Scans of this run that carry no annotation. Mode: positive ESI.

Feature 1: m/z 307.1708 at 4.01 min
307.1699,1000;
305.1297,433;
291.1972,274;
290.2166,186;
289.1909,177;
273.1798,353;
251.1290,194;
238.0774,231;
233.1558,182;
221.1162,247;
187.1104,269;
183.1019,196;
173.0984,322;
169.0450,192;
159.0826,216;
149.0973,200;
132.0574,206;
131.0472,484;
125.0603,235;
109.0999,237;
107.0487,320;
99.0426,196

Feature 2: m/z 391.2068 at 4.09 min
391.2072,514;
389.2506,1000;
389.1902,113;
375.2515,123;
374.1904,72;
373.2380,76;
373.1824,83;
371.2041,88;
355.2189,92;
353.1406,68;
335.1785,65;
245.1355,150;
239.1798,64;
227.1274,80;
207.0681,67;
181.0850,73;
167.1041,73;
167.0714,81;
159.1131,76;
127.0753,68;
125.0976,75;
109.0984,77

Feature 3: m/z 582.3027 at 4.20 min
582.3028,568;
580.3455,222;
579.3481,261;
579.3023,122;
563.2849,109;
410.1893,121;
387.1465,105;
359.1515,111;
357.1321,133;
351.2246,117;
335.1783,150;
327.1255,107;
295.1860,109;
281.1659,122;
267.1607,124;
235.1712,114;
227.1308,112;
208.0739,121;
191.0729,118;
184.0741,1000;
143.1153,104;
99.0835,103

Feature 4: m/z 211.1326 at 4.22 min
211.1357,704;
195.7859,434;
193.1566,1000;
193.1263,912;
191.0856,843;
176.0851,421;
175.9849,478;
175.1452,799;
175.1130,711;
174.0990,415;
153.0900,466;
149.0644,440;
142.0541,509;
141.0951,466;
135.1165,466;
127.0767,466;
119.0842,635;
107.0853,434;
106.0693,478;
99.0465,736;
95.0860,440;
93.0696,497

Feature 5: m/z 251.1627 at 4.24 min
251.1610,1000;
233.1953,148;
231.1120,124;
230.1037,132;
220.1121,177;
209.1474,128;
195.0996,122;
180.1286,130;
176.0853,138;
175.1118,126;
173.0750,128;
169.1018,138;
162.0975,163;
155.1105,205;
154.0942,122;
145.0338,126;
138.0990,126;
137.1033,132;
121.0966,173;
120.0828,136;
105.0685,136;
98.1064,134

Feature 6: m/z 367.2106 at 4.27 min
367.2064,1000;
365.2293,241;
365.1905,297;
361.2034,121;
351.2221,189;
350.2092,164;
347.1848,171;
337.1139,153;
331.2245,190;
331.1881,150;
307.1953,124;
267.1621,327;
254.1414,130;
249.1513,136;
209.1143,191;
183.0997,191;
180.0646,121;
176.0773,117;
172.1191,139;
159.1157,116;
153.0891,139;
107.0894,161

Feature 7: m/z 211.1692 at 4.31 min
211.1716,622;
193.1594,874;
193.1208,324;
176.1522,396;
175.1485,1000;
166.1220,224;
153.0930,196;
147.1171,202;
141.0891,172;
136.1236,192;
135.1174,812;
135.0831,261;
133.1009,705;
125.0953,221;
123.1180,188;
119.0845,216;
109.1021,281;
105.0694,364;
99.0447,441;
95.0862,256;
93.0687,365;
81.0682,160

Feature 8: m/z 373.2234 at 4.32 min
357.2051,630;
357.1716,681;
338.2565,493;
317.1826,550;
309.0824,507;
295.2127,515;
293.2107,978;
291.1446,543;
258.1121,507;
258.0802,536;
249.1022,515;
239.1843,1000;
239.0921,623;
212.0866,493;
190.1416,550;
169.0863,754;
159.1120,797;
156.1146,522;
143.0844,572;
133.0668,522;
123.1168,536;
97.1106,522

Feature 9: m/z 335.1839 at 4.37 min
335.1839,1000;
333.1949,201;
333.1623,193;
319.1929,138;
315.2043,148;
294.9937,116;
290.1734,170;
258.1835,119;
256.1548,117;
253.1767,114;
249.1242,121;
248.1712,117;
211.1128,121;
207.1430,119;
177.0971,138;
167.0729,153;
155.1102,135;
151.9057,116;
151.1015,170;
147.1172,167;
141.0966,119;
95.0509,119

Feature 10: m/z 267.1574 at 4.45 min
267.1564,1000;
263.0735,86;
249.1483,155;
245.1333,77;
209.1647,66;
209.1160,70;
197.1181,94;
185.1175,75;
173.1329,103;
172.0800,67;
171.1139,66;
165.1287,88;
157.0699,74;
154.0523,66;
149.0928,100;
139.1132,83;
133.1012,79;
127.0791,76;
123.1216,69;
121.1020,168;
119.0838,72;
109.1021,73

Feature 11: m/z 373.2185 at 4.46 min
373.2207,1000;
371.2586,59;
371.1986,65;
353.2336,62;
353.2080,66;
339.2195,80;
337.1951,71;
325.2065,63;
321.6929,60;
283.1808,59;
273.1743,59;
270.1760,62;
268.1701,58;
209.1130,80;
205.1256,73;
187.0729,65;
171.1052,72;
141.0915,81;
135.0509,59;
131.1077,63;
130.1022,59;
126.0503,66

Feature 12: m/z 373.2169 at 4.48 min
373.2177,1000;
371.2104,191;
367.1291,131;
356.2198,184;
356.1940,125;
355.1920,258;
353.1966,172;
335.0428,116;
288.1514,136;
283.1450,123;
273.0755,118;
230.1489,140;
227.1287,126;
213.1223,136;
201.1013,125;
195.1357,130;
177.1129,123;
171.0948,174;
167.1054,292;
166.0992,123;
141.0914,195;
127.0768,188

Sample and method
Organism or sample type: Homo sapiens
Mass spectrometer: maXis
Study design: MS/MS data were collected from the skin of people living in towns and from surfaces in their homes (walls and floors of living room, bedroom, kitchen and bathroom). The study looks at how urbanization and house features shape the chemistry of skin and the built environment.
Material: house floor surface swab
Data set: Amazon urbanization skin and environmental samples
